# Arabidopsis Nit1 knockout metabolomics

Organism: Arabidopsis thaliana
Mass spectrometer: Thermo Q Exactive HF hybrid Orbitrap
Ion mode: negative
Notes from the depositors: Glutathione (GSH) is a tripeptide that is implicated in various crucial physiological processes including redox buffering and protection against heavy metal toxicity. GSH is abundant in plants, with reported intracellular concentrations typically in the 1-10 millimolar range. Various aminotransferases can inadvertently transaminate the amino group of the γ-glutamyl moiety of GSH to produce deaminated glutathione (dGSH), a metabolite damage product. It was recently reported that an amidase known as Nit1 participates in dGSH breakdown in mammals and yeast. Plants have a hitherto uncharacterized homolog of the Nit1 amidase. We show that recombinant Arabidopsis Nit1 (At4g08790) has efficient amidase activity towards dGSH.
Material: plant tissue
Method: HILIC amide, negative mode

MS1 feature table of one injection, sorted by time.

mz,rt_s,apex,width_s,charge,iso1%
613.1338,295,2.1e5,5,1,30
718.5405,295,2.1e5,9,1,45
174.0160,295,2.0e5,5,-,-
441.1403,295,1.9e5,4,1,11
85.0282,295,2.0e6,11,-,-
161.0810,295,3.3e5,9,-,-
325.0778,295,3.0e5,5,-,-
276.0360,295,2.4e5,16,-,-
71.0126,296,1.6e6,3,-,-
335.9855,296,1.0e6,6,1,10
416.1057,296,6.4e5,5,1,18
352.1039,296,5.3e5,10,-,-
139.0502,296,3.9e5,5,-,-
239.0771,296,3.8e5,5,1,13
353.1088,296,2.2e5,9,-,-
100.0028,297,1.0e6,3,-,-
117.0181,298,1.3e6,5,1,7
429.0675,298,5.2e5,3,1,19
89.0231,299,1.3e6,4,1,2
161.0083,299,5.8e5,5,-,-
381.0314,299,2.1e5,4,-,-
189.0034,299,1.3e6,4,1,8
486.1409,299,1.2e6,3,1,27
341.9959,299,3.0e5,3,-,-
372.0066,299,2.1e5,3,-,-
207.0294,299,1.8e5,10,-,-
100.0028,300,7.3e5,5,-,-
101.0232,300,5.7e5,3,-,-
71.0126,300,1.4e6,2,-,-
383.1098,300,1.9e5,4,-,-
132.8667,301,4.4e5,3,-,-
96.9588,301,4.0e5,2,-,-
197.8074,302,1.3e6,2,-,-
195.8103,302,9.6e5,3,-,-
351.8615,302,6.3e5,2,-,-
199.8045,302,6.1e5,2,-,-
353.8585,302,6.0e5,2,-,-
315.8847,302,5.0e5,2,-,-
317.8816,302,3.2e5,2,-,-
119.0271,302,2.6e5,2,-,-
355.8555,302,1.9e5,2,-,-
162.8382,302,6.3e5,2,-,-
160.8411,302,6.0e5,3,-,-
83.0126,302,5.5e5,4,-,-
115.0025,302,4.3e5,2,-,-
134.8936,302,2.0e5,3,-,-
164.8352,302,1.8e5,2,-,-
116.9274,303,2.7e5,6,-,-
75.0074,303,2.6e5,1,-,-
389.1244,303,1.9e5,6,1,14
87.0075,303,9.5e5,2,-,-
101.0232,303,6.1e5,4,-,-
551.1777,304,1.9e6,3,1,28
100.0028,304,7.3e5,6,-,-
614.1734,304,6.4e5,3,1,28
224.0046,304,5.3e5,13,-,-
72.9918,304,4.5e5,13,-,-
214.9961,304,3.2e5,9,-,-
205.9938,304,2.7e5,11,-,-
272.0262,304,2.7e5,12,-,-
253.9996,304,1.9e5,19,-,-
146.9650,304,6.5e5,4,-,-
242.0153,304,6.1e5,13,1,9
162.9390,304,2.5e5,4,-,-
75.0074,306,2.0e6,4,1,3
277.0202,306,1.9e6,4,1,10
399.1697,306,4.5e5,6,1,20
364.1253,307,2.3e6,6,1,14
640.1532,307,2.0e6,3,1,31
132.8668,307,1.3e6,8,-,-
71.0125,307,1.2e6,2,-,-
134.8640,307,8.7e5,8,-,-
145.0132,307,8.1e5,2,-,-
101.0232,307,6.3e5,6,1,4
83.0126,307,5.0e5,2,-,-
156.0657,307,4.7e5,5,1,11
681.1686,307,4.7e5,3,1,32
613.1340,307,4.4e5,3,1,29
623.1629,307,3.8e5,3,1,38
136.8621,307,3.5e5,12,-,-
318.1195,307,3.1e5,5,1,10
381.1153,307,2.3e5,5,-,-
422.1309,307,2.2e5,3,-,-
665.1733,307,2.3e5,4,1,32
416.1059,308,2.2e6,3,1,16
85.0282,308,1.2e6,5,-,-
261.0253,308,1.8e6,6,1,11
100.9324,308,5.7e5,17,-,-
100.0028,308,5.1e5,2,-,-
115.0025,308,4.2e5,15,-,-
379.1248,308,1.9e5,6,-,-
576.1125,308,1.8e5,2,-,-
197.8074,309,2.0e6,4,-,-
195.8103,309,1.6e6,4,-,-
96.9589,309,1.5e6,1,-,-
297.1192,309,1.4e6,4,1,12
189.8574,309,1.3e6,21,-,-
199.8045,309,1.1e6,2,-,-
351.8615,309,9.9e5,6,-,-
353.8585,309,9.3e5,7,-,-
160.8411,309,8.6e5,12,-,-
315.8846,309,8.1e5,5,-,-
162.8382,309,6.9e5,13,-,-
317.8816,309,5.7e5,4,-,-
319.0308,309,5.6e5,5,1,11
557.0217,309,5.2e5,2,1,24
299.9854,309,3.2e5,2,-,-
355.8555,309,2.5e5,6,-,-
134.8936,309,2.5e5,6,-,-
201.8016,309,2.5e5,2,-,-
191.8545,309,2.1e5,13,-,-
214.8796,310,1.6e6,21,-,-
241.8988,310,6.2e5,15,-,-
141.8670,310,2.4e5,12,-,-
187.8604,310,1.9e6,21,-,-
216.8765,310,5.1e5,16,-,-
168.8862,310,2.2e5,21,-,-
91.0024,311,2.0e6,18,-,-
71.0125,311,1.0e6,6,-,-
85.0282,311,9.2e5,6,-,-
164.8353,312,2.8e5,12,-,-
421.1653,312,2.7e5,4,1,31
239.0771,312,2.6e5,4,-,-
301.0203,313,2.5e6,4,1,13
371.0985,313,4.4e5,4,1,18
448.0779,314,1.5e6,3,1,17
341.0848,314,1.2e6,4,1,12
189.0034,314,8.5e5,5,1,7
494.0800,314,5.8e5,3,1,21
311.1350,314,3.8e5,6,1,19
475.1461,314,3.7e5,7,-,-
381.0314,314,2.1e5,4,-,-
71.0126,314,9.0e5,2,-,-
322.0933,314,5.1e5,6,1,18
297.1192,315,2.4e6,5,1,13
96.9589,316,2.0e6,3,-,-
487.1251,316,1.3e6,4,1,25
486.1410,316,8.7e5,4,1,24
100.0028,316,4.8e5,4,-,-
101.0232,316,4.7e5,2,-,-
557.0215,316,9.5e5,3,1,23
299.9854,316,5.2e5,3,-,-
119.2659,316,4.5e5,3,-,-
72.9918,316,3.1e5,5,-,-
119.2687,316,2.5e5,3,-,-
395.1925,316,2.0e5,5,-,-
561.0263,316,1.9e5,7,-,-
95.9510,316,1.8e5,3,-,-
85.0284,317,4.9e5,3,-,-
505.2576,317,3.8e5,4,1,27
258.0111,318,1.9e5,3,-,-
111.0076,319,1.8e6,11,-,-
115.0025,319,2.6e5,2,-,-
448.0779,320,2.6e6,3,1,19
554.3470,320,1.1e6,2,1,26
100.0028,320,3.6e5,2,-,-
116.9274,320,3.4e5,16,-,-
494.0802,321,1.5e6,2,1,18
146.9650,321,1.2e6,3,-,-
327.1088,321,1.1e6,4,1,18
243.8992,321,4.5e5,10,-,-
606.1234,321,3.9e5,3,1,28
177.0397,321,2.7e5,5,-,-
390.1046,321,2.7e5,3,1,21
132.8668,322,1.1e6,8,-,-
100.0028,322,4.3e5,2,1,4
223.0457,322,4.0e5,5,1,11
116.9274,322,3.8e5,5,-,-
507.2733,322,1.8e5,2,-,-
71.0126,322,6.9e5,4,-,-
162.9390,322,5.6e5,8,-,-
71.0125,323,8.0e5,4,-,-
101.0232,323,5.4e5,8,-,-
72.9918,323,3.5e5,7,-,-
209.0663,323,2.0e5,37,-,-
475.1724,323,1.8e5,3,-,-
505.2579,323,8.4e5,2,1,27
554.3469,323,8.3e5,3,1,28
100.0028,323,4.8e5,3,-,-
325.1142,323,3.3e5,4,1,15
101.0232,325,4.5e5,5,-,-
273.0254,325,2.6e5,7,1,13
497.1677,325,1.9e5,3,1,25
119.9459,325,1.8e5,8,-,-
146.9649,326,1.3e6,6,-,-
145.0132,326,4.8e5,7,-,-
100.0028,326,3.8e5,4,-,-
606.1233,326,3.6e5,2,1,36
248.0799,326,2.8e5,8,-,-
279.0371,326,8.5e5,4,1,12
132.8668,327,8.9e5,3,-,-
72.9918,327,2.8e5,11,-,-
480.0644,328,1.7e6,3,1,19
85.0282,328,5.0e5,5,-,-
189.0333,328,2.4e5,6,-,-
297.1192,328,1.2e6,4,1,12
533.1669,329,3.4e5,2,1,28
115.0024,329,4.4e5,2,-,-
91.0024,330,2.0e6,13,1,3
151.0251,330,7.3e5,3,1,4
100.9324,330,5.4e5,15,-,-
135.0439,330,3.8e5,2,-,-
129.0375,330,2.3e5,34,-,-
96.9588,331,2.5e6,1,-,-
438.9976,331,6.7e5,8,1,26
108.5153,331,5.3e5,2,-,-
514.0191,331,3.8e5,2,-,-
437.0396,331,3.1e5,2,-,-
501.9114,331,2.9e5,2,-,-
108.5176,331,2.7e5,2,-,-
499.9143,331,2.6e5,3,-,-
444.1002,331,2.4e5,6,-,-
438.0528,331,1.9e5,3,-,-
84.7677,332,1.2e6,5,-,-
213.0781,332,3.8e5,54,-,-
426.0681,332,2.2e5,6,-,-
114.0297,332,3.4e5,4,-,-
149.0233,333,1.6e6,6,1,9
179.0706,333,1.4e6,6,-,-
164.0468,333,1.0e6,6,1,9
234.0406,333,9.3e5,6,1,16
71.0125,333,9.0e5,18,-,-
135.0440,333,7.1e5,5,1,4
121.0283,333,4.3e5,5,-,-
85.0185,333,3.5e5,6,-,-
97.0031,333,3.1e5,4,-,-
323.0415,333,2.8e5,5,-,-
574.1213,333,2.6e5,2,1,16
85.0202,333,2.2e5,6,-,-
135.0173,333,1.9e5,6,-,-
346.8328,333,1.8e5,5,-,-
115.0024,334,2.0e6,7,-,-
84.7693,334,1.3e6,4,-,-
225.0658,334,2.8e5,5,-,-
340.7917,334,2.8e5,3,-,-
337.3647,334,2.8e5,4,-,-
84.7680,335,1.9e6,5,-,-
91.0024,335,1.9e6,9,-,-
339.0909,335,8.1e5,7,-,-
717.1091,335,5.2e5,5,1,31
679.1527,335,4.9e5,5,-,-
531.0996,335,4.8e5,10,-,-
121.0283,335,4.3e5,5,-,-
701.1350,335,4.2e5,5,1,41
339.1102,335,2.1e5,7,-,-
361.0540,335,1.8e5,9,-,-
111.0076,336,7.0e5,4,-,-
377.0278,336,3.1e5,8,-,-
275.1515,337,8.9e5,4,1,15
89.0231,337,3.2e5,10,-,-
211.0244,338,1.1e6,5,-,-
100.9324,338,5.1e5,2,-,-
326.1092,338,2.2e5,3,-,-
99.0075,338,1.7e6,13,-,-
351.1662,338,7.0e5,3,1,16
132.8668,338,5.6e5,4,-,-
440.0240,338,5.3e5,6,1,14
424.0504,338,4.6e5,7,1,18
101.0232,338,4.3e5,15,-,-
103.0025,338,3.4e5,9,-,-
72.9918,338,2.4e5,8,-,-
192.0330,338,2.4e5,5,-,-
489.1518,338,2.4e5,3,1,25
537.1983,338,1.8e5,4,1,33
85.0282,339,3.2e5,6,-,-
229.9967,339,1.9e5,7,-,-
464.2784,339,9.6e5,2,1,27
111.0076,340,8.8e5,10,-,-
250.0720,340,3.5e5,5,1,14
297.1194,340,2.5e5,5,-,-
347.0259,340,2.5e5,7,1,16
146.9650,341,6.4e5,4,-,-
508.0989,341,5.0e5,4,1,17
162.9390,341,2.8e5,5,-,-
100.9324,342,5.7e5,3,-,-
175.0240,342,6.5e5,5,1,6
115.0025,342,3.8e5,7,-,-
142.0248,342,2.2e5,5,-,-
457.2080,342,2.1e5,3,-,-
407.1098,342,2.0e5,2,-,-
241.8988,343,1.3e6,5,-,-
306.9623,343,9.3e5,2,-,-
243.8990,343,3.2e5,4,-,-
214.8796,343,1.7e6,6,-,-
216.8765,343,5.2e5,6,-,-
255.8221,343,3.3e5,3,-,-
257.8190,343,2.5e5,4,-,-
168.8862,343,1.9e5,6,-,-
187.8603,344,1.8e6,5,1,2
141.8670,344,1.9e5,5,-,-
353.8585,344,1.9e5,5,-,-
105.0113,344,1.6e6,4,-,-
164.8352,344,2.2e5,5,-,-
212.0560,344,2.2e5,2,-,-
191.8545,344,2.2e5,5,-,-
133.0131,344,1.1e6,4,-,-
160.8411,344,7.3e5,5,-,-
162.8381,344,7.3e5,5,-,-
199.8044,344,5.8e5,4,-,-
315.8847,344,3.5e5,4,-,-
223.0282,344,2.9e5,3,-,-
317.8814,344,2.4e5,4,-,-
841.1015,345,2.2e6,3,1,31
197.8074,345,1.3e6,4,-,-
195.8103,345,1.1e6,4,-,-
424.0378,345,9.4e5,3,1,12
341.1243,345,7.5e5,4,1,21
100.9324,345,7.3e5,4,-,-
320.9591,345,5.4e5,3,-,-
452.0192,345,4.4e5,3,-,-
241.0022,345,4.3e5,3,-,-
501.9117,345,3.5e5,5,-,-
105.5103,345,3.2e5,3,-,-
95.9513,345,3.0e5,3,-,-
105.2620,345,2.8e5,3,-,-
98.9547,345,2.6e5,3,-,-
136.8906,345,2.5e5,4,-,-
95.9494,345,2.0e5,4,-,-
257.9934,345,1.9e5,3,-,-
74.9886,345,2.5e5,4,-,-
115.9195,345,2.4e5,9,-,-
105.5125,345,1.8e5,3,-,-
105.0136,346,1.1e6,2,-,-
134.8935,346,5.3e5,5,-,-
518.0133,346,4.6e5,3,-,-
194.9269,346,4.4e5,3,-,-
144.9224,346,2.7e5,22,-,-
417.6833,346,2.5e5,3,-,-
422.4295,346,2.5e5,3,-,-
207.0506,346,1.8e5,5,-,-
178.0357,346,6.5e5,3,-,-
504.0088,346,2.2e5,6,-,-
488.0333,346,2.2e5,5,-,-
100.9324,347,7.5e5,3,-,-
89.0231,347,3.5e5,9,-,-
132.8667,348,3.4e5,2,-,-
147.0653,348,2.9e5,13,-,-
237.0081,348,2.2e5,12,-,-
349.1507,348,2.2e5,3,-,-
135.0110,348,1.9e5,3,-,-
133.0132,348,1.1e6,3,-,-
831.5051,348,7.4e5,3,1,47
833.5200,348,6.2e5,3,1,42
145.0132,348,4.6e5,12,-,-
387.0792,348,2.4e5,3,-,-
175.0604,348,2.0e5,9,-,-
193.0499,348,1.9e5,4,-,-
431.1198,349,4.9e5,3,1,19
385.1144,349,3.6e5,3,1,22
101.0232,349,4.0e5,2,-,-
142.0248,349,2.4e5,4,-,-
133.0131,350,1.1e6,3,-,-
309.0619,350,7.1e5,4,-,-
195.0291,350,6.4e5,4,1,13
85.0282,350,3.9e5,4,1,4
116.9274,350,3.7e5,17,-,-
115.0025,350,2.6e5,3,-,-
487.1251,350,1.6e6,3,1,29
224.0279,350,4.5e5,10,1,12
498.1623,351,1.3e6,4,1,22
544.1679,351,1.3e6,4,1,24
112.9871,351,5.4e5,3,-,-
561.1580,351,1.4e6,3,1,24
94.9796,351,4.8e5,2,-,-
534.1389,351,3.7e5,3,-,-
287.0082,352,2.4e5,3,-,-
197.0661,352,1.9e6,4,1,6
214.0565,352,2.3e5,4,-,-
160.8411,352,2.1e5,7,-,-
99.0075,353,1.8e6,9,-,-
185.0310,353,1.2e6,10,1,6
228.0372,353,1.1e6,10,1,7
111.0076,353,9.9e5,9,1,6
133.0132,353,9.3e5,3,-,-
89.0232,353,6.6e5,11,-,-
187.0373,353,4.2e5,4,-,-
208.9855,353,2.7e5,11,-,-
113.0232,353,2.2e5,13,-,-
255.8222,353,1.8e5,7,-,-
215.0324,353,3.8e5,7,1,5
174.0118,353,1.9e5,12,-,-
129.0182,354,1.7e6,25,1,6
146.9650,354,1.3e6,4,-,-
374.0587,354,1.1e6,3,1,11
179.0554,354,8.0e5,11,-,-
132.8668,354,6.9e5,10,-,-
101.0232,354,5.0e5,4,-,-
134.8640,354,4.7e5,11,-,-
535.1461,354,4.0e5,3,1,26
162.9390,354,3.8e5,5,-,-
133.0495,354,3.5e5,13,-,-
347.0259,354,2.8e5,9,1,14
161.0446,354,2.7e5,13,-,-
147.0289,354,2.3e5,23,-,-
63.5035,354,2.3e5,21,-,-
225.0611,354,2.2e5,11,-,-
72.9918,354,2.1e5,6,-,-
242.0517,354,4.3e5,10,1,5
242.0153,354,2.1e5,12,-,-
224.0046,354,1.9e5,12,-,-
